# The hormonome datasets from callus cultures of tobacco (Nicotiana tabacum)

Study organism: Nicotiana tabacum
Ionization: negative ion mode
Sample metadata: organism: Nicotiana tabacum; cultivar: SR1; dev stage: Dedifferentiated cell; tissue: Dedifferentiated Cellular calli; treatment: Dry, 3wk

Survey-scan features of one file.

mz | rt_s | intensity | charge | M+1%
209.155 | 908 | 2.6e3 | - | -
209.101 | 908 | 9.2e2 | - | -
214.117 | 909 | 6.9e4 | - | -
214.149 | 911 | 1.8e6 | - | -
208.940 | 911 | 1.5e3 | - | -
214.186 | 913 | 2.2e3 | - | -
209.119 | 914 | 5.9e5 | - | -
209.102 | 916 | 1.0e3 | - | -
209.014 | 916 | 9.5e2 | - | -
214.072 | 918 | 1.2e3 | - | -
214.003 | 918 | 1.8e3 | - | -
209.155 | 918 | 3.3e3 | - | -
214.036 | 919 | 7.9e2 | - | -
214.063 | 920 | 1.4e3 | - | -
209.014 | 922 | 1.3e3 | - | -
209.056 | 922 | 1.2e3 | - | -
208.985 | 922 | 1.6e3 | - | -
209.101 | 922 | 6.8e2 | - | -
209.021 | 923 | 1.1e3 | - | -
214.088 | 924 | 3.0e4 | - | -
208.985 | 927 | 1.7e3 | - | -
209.057 | 928 | 1.8e3 | - | -
209.013 | 934 | 1.6e3 | - | -
209.021 | 935 | 1.0e3 | - | -
214.080 | 935 | 1.1e3 | - | -
214.063 | 937 | 1.1e3 | - | -
209.057 | 940 | 1.6e3 | - | -
214.062 | 941 | 1.5e3 | - | -
209.082 | 942 | 1.9e4 | - | -
214.036 | 944 | 1.0e3 | - | -
209.005 | 944 | 6.3e3 | - | -
209.013 | 944 | 1.6e3 | - | -
214.072 | 945 | 8.0e2 | - | -
209.021 | 947 | 8.9e2 | - | -
214.088 | 947 | 9.7e2 | - | -
214.036 | 953 | 9.9e2 | - | -
214.080 | 953 | 7.9e2 | - | -
214.109 | 955 | 3.3e3 | - | -
209.101 | 955 | 1.6e5 | - | -
214.080 | 957 | 1.1e3 | - | -
209.057 | 957 | 2.1e3 | - | -
214.072 | 959 | 1.3e3 | - | -
214.182 | 959 | 1.5e3 | - | -
208.940 | 960 | 2.7e3 | - | -
214.003 | 960 | 1.6e3 | - | -
214.088 | 960 | 7.9e2 | - | -
214.080 | 961 | 1.2e3 | - | -
209.072 | 965 | 2.7e4 | - | -
214.003 | 967 | 1.8e3 | - | -
209.082 | 967 | 4.1e5 | - | -
209.101 | 968 | 2.3e5 | - | -
214.072 | 970 | 1.2e3 | - | -
214.088 | 970 | 9.9e2 | - | -
214.080 | 970 | 9.7e2 | - | -
209.014 | 971 | 1.4e3 | - | -
214.081 | 973 | 1.2e3 | - | -
214.072 | 976 | 1.2e3 | - | -
214.003 | 979 | 1.7e3 | - | -
209.013 | 981 | 1.7e3 | - | -
214.063 | 984 | 1.5e3 | - | -
214.036 | 984 | 1.1e3 | - | -
214.088 | 986 | 1.9e3 | - | -
214.072 | 986 | 1.5e3 | - | -
214.145 | 988 | 1.3e4 | - | -
209.013 | 988 | 1.3e3 | - | -
209.155 | 989 | 4.3e3 | - | -
208.985 | 991 | 1.7e3 | - | -
214.080 | 994 | 7.6e2 | - | -
214.036 | 996 | 9.3e2 | - | -
214.154 | 998 | 2.2e3 | - | -
209.021 | 999 | 1.2e3 | - | -
214.063 | 1001 | 1.1e3 | - | -
209.057 | 1001 | 1.9e3 | - | -
214.081 | 1002 | 1.1e3 | - | -
209.046 | 1003 | 8.2e3 | - | -
214.003 | 1008 | 1.8e3 | - | -
214.150 | 1008 | 1.6e3 | - | -
209.013 | 1010 | 1.4e3 | - | -
214.088 | 1012 | 9.2e2 | - | -
209.009 | 1013 | 4.1e3 | - | -
214.080 | 1013 | 8.5e2 | - | -
214.072 | 1016 | 1.4e3 | - | -
214.003 | 1018 | 1.4e3 | - | -
208.940 | 1018 | 2.5e3 | - | -
209.013 | 1019 | 9.8e2 | - | -
214.154 | 1019 | 1.5e3 | - | -
331.083 | 1021 | 1.7e3 | - | -
333.099 | 1022 | 2.3e3 | - | -
331.192 | 1023 | 2.0e3 | - | -
333.229 | 1023 | 1.7e3 | - | -
331.131 | 1023 | 5.6e3 | - | -
331.071 | 1024 | 3.8e3 | - | -
333.100 | 1025 | 2.4e3 | - | -
333.182 | 1026 | 3.5e3 | - | -
333.111 | 1027 | 3.7e3 | - | -
331.177 | 1028 | 8.6e4 | - | -
333.120 | 1032 | 3.0e3 | - | -
333.208 | 1032 | 1.5e3 | - | -
331.140 | 1034 | 1.1e4 | - | -
331.120 | 1034 | 6.6e3 | - | -
331.083 | 1035 | 1.6e3 | - | -
331.249 | 1036 | 1.2e4 | - | -
331.191 | 1036 | 1.8e3 | - | -
331.000 | 1036 | 1.2e4 | - | -
333.147 | 1038 | 9.5e3 | - | -
333.111 | 1039 | 2.6e3 | - | -
331.148 | 1039 | 2.0e4 | - | -
331.260 | 1041 | 3.4e3 | - | -
331.131 | 1042 | 3.7e3 | - | -
331.203 | 1045 | 1.3e4 | - | -
333.111 | 1047 | 2.0e3 | - | -
333.031 | 1047 | 5.6e3 | - | -
333.182 | 1047 | 2.4e3 | - | -
333.099 | 1048 | 2.0e3 | - | -
333.245 | 1050 | 1.7e4 | - | -
331.240 | 1050 | 2.0e6 | - | -
333.120 | 1050 | 3.1e3 | - | -
333.208 | 1051 | 3.3e3 | - | -
333.182 | 1052 | 1.9e3 | - | -
333.099 | 1056 | 2.6e3 | - | -
331.192 | 1058 | 2.8e3 | - | -
333.156 | 1059 | 5.8e3 | - | -
331.131 | 1059 | 2.1e3 | - | -
331.260 | 1061 | 4.2e3 | - | -
333.245 | 1061 | 7.2e3 | - | -
331.148 | 1063 | 1.5e4 | - | -
333.111 | 1065 | 2.4e3 | - | -
333.050 | 1065 | 1.3e3 | - | -
331.131 | 1068 | 2.4e3 | - | -
333.111 | 1069 | 1.6e3 | - | -
333.182 | 1071 | 3.8e3 | - | -
333.245 | 1071 | 2.0e3 | - | -
331.177 | 1074 | 8.1e4 | - | -
331.203 | 1074 | 6.9e4 | - | -
333.141 | 1078 | 3.9e3 | - | -
331.250 | 1079 | 1.3e4 | - | -
333.168 | 1080 | 2.3e6 | - | -
333.135 | 1082 | 7.4e3 | - | -
331.167 | 1082 | 9.1e3 | - | -
331.096 | 1082 | 4.3e3 | - | -
331.192 | 1082 | 2.7e3 | - | -
331.156 | 1083 | 1.4e4 | - | -
331.083 | 1085 | 1.6e3 | - | -
333.207 | 1085 | 2.1e3 | - | -
333.099 | 1086 | 2.0e3 | - | -
331.148 | 1087 | 8.4e3 | - | -
333.076 | 1087 | 2.3e3 | - | -
333.120 | 1089 | 1.7e3 | - | -
331.191 | 1091 | 1.6e3 | - | -
333.182 | 1096 | 3.1e3 | - | -
331.177 | 1096 | 8.7e4 | - | -
333.207 | 1096 | 1.8e3 | - | -
333.120 | 1097 | 2.6e3 | - | -
333.111 | 1099 | 1.9e3 | - | -
331.104 | 1099 | 4.3e3 | - | -
331.156 | 1101 | 1.6e4 | - | -
331.203 | 1101 | 6.5e3 | - | -
333.229 | 1104 | 5.0e3 | - | -
333.147 | 1104 | 1.8e3 | - | -
331.148 | 1105 | 2.7e3 | - | -
331.192 | 1105 | 2.0e3 | - | -
331.168 | 1105 | 2.1e3 | - | -
333.192 | 1106 | 1.2e5 | - | -
331.192 | 1106 | 1.6e3 | - | -
331.131 | 1107 | 2.1e3 | - | -
322.143 | 1111 | 7.0e3 | - | -
328.120 | 1112 | 2.1e3 | - | -
328.222 | 1114 | 6.6e5 | - | -
322.152 | 1114 | 1.8e3 | - | -
322.130 | 1115 | 1.8e3 | - | -
328.185 | 1115 | 3.5e4 | - | -
328.195 | 1117 | 2.1e3 | - | -
328.120 | 1118 | 3.2e3 | - | -
328.177 | 1119 | 2.5e3 | - | -
322.094 | 1121 | 1.4e3 | - | -
328.149 | 1122 | 2.7e3 | - | -
328.169 | 1123 | 1.2e3 | - | -
328.119 | 1124 | 3.5e3 | - | -
322.138 | 1126 | 2.6e3 | - | -
328.140 | 1129 | 4.6e3 | - | -
328.196 | 1129 | 2.7e3 | - | -
328.223 | 1131 | 6.8e5 | - | -
322.203 | 1134 | 4.7e3 | - | -
322.188 | 1138 | 3.2e3 | - | -
322.141 | 1138 | 2.8e3 | - | -
322.239 | 1138 | 2.6e3 | - | -
322.143 | 1141 | 3.7e3 | - | -
328.149 | 1144 | 4.1e3 | - | -
328.176 | 1144 | 3.0e3 | - | -
328.120 | 1147 | 2.1e3 | - | -
328.167 | 1151 | 1.4e3 | - | -
322.139 | 1151 | 4.2e3 | - | -
322.166 | 1152 | 5.1e3 | - | -
328.130 | 1152 | 2.3e3 | - | -
322.094 | 1153 | 2.0e3 | - | -
328.222 | 1157 | 4.5e5 | - | -
322.130 | 1161 | 1.8e3 | - | -
322.094 | 1163 | 1.5e3 | - | -
322.152 | 1164 | 1.5e3 | - | -
322.143 | 1166 | 8.2e3 | - | -
322.130 | 1170 | 1.5e3 | - | -
322.107 | 1170 | 3.6e3 | - | -
328.223 | 1173 | 5.8e6 | - | -
322.203 | 1173 | 9.3e5 | - | -
322.219 | 1174 | 4.2e3 | - | -
328.140 | 1179 | 5.0e3 | - | -
328.177 | 1182 | 2.4e3 | - | -
328.243 | 1184 | 4.2e3 | - | -
328.120 | 1184 | 2.9e3 | - | -
328.249 | 1186 | 2.5e3 | - | -
328.168 | 1187 | 1.4e3 | - | -
328.149 | 1189 | 2.6e3 | - | -
322.143 | 1190 | 4.8e3 | - | -
322.175 | 1191 | 1.0e4 | - | -
328.249 | 1193 | 1.7e3 | - | -
322.166 | 1193 | 2.1e3 | - | -
322.188 | 1197 | 6.7e3 | - | -
322.211 | 1199 | 2.9e3 | - | -
328.149 | 1200 | 4.7e3 | - | -
322.136 | 1203 | 1.9e4 | - | -
328.177 | 1204 | 2.0e3 | - | -
328.119 | 1208 | 2.1e3 | - | -
322.166 | 1210 | 2.5e3 | - | -
328.140 | 1212 | 8.6e3 | - | -
322.212 | 1214 | 2.1e3 | - | -
322.143 | 1216 | 3.8e3 | - | -
328.119 | 1219 | 1.9e3 | - | -
322.143 | 1222 | 3.2e3 | - | -
